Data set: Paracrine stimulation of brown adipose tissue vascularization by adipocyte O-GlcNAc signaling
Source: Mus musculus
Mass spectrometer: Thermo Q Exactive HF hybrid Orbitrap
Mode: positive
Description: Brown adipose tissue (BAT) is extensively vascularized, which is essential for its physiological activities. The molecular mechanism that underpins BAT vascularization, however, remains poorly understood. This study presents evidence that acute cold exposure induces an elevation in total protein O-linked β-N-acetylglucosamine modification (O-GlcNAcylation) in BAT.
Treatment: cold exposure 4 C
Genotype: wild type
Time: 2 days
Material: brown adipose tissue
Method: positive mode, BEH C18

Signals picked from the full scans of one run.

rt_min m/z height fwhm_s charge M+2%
7.53 101.0085 1.2e6 122 - -
7.53 133.0347 1.1e6 105 - -
7.53 127.9795 8.5e5 162 - -
7.53 217.1226 4.3e5 4 - -
7.54 149.0236 1.7e6 2 1 -
7.54 228.2689 4.5e5 3 - -
7.54 194.1180 3.4e5 5 - -
7.55 163.0394 4.2e6 3 1 -
7.55 259.0945 2.6e6 3 1 -
7.55 237.1126 2.5e6 3 1 -
7.55 140.9618 2.0e6 41 - -
7.55 277.0717 3.3e5 16 - -
7.56 296.2560 1.1e6 3 1 -
7.57 73.0649 4.2e6 12 - -
7.57 276.1992 3.4e6 3 1 -
7.57 143.9592 2.8e6 11 1 -
7.57 211.1309 1.7e6 3 1 -
7.57 98.9614 1.6e6 159 - -
7.57 153.1278 1.5e6 3 1 -
7.57 103.0754 1.2e6 37 - -
7.57 171.1384 1.0e6 3 - -
7.57 135.1171 4.4e5 3 - -
7.57 209.1540 4.4e5 3 - -
7.57 259.1731 4.2e5 3 - -
7.57 275.2853 4.0e5 3 - -
7.57 275.2683 3.9e5 3 - -
7.58 229.1411 4.0e6 15 - -
7.58 87.0805 2.6e6 21 - -
7.58 256.2639 4.4e5 4 - -
7.58 116.9861 5.1e6 10 - -
7.58 362.3266 1.1e6 3 1 -
7.58 387.1805 6.9e5 3 1 -
7.58 409.1625 6.0e5 3 1 -
7.59 272.2586 4.7e6 3 1 -
7.59 333.1672 2.8e6 3 1 -
7.59 244.2636 5.1e5 2 - -
7.59 237.0794 4.5e5 19 - -
7.60 242.2116 4.2e5 4 1 -
7.61 227.2007 2.2e6 3 1 -
7.61 250.1186 1.9e6 4 1 -
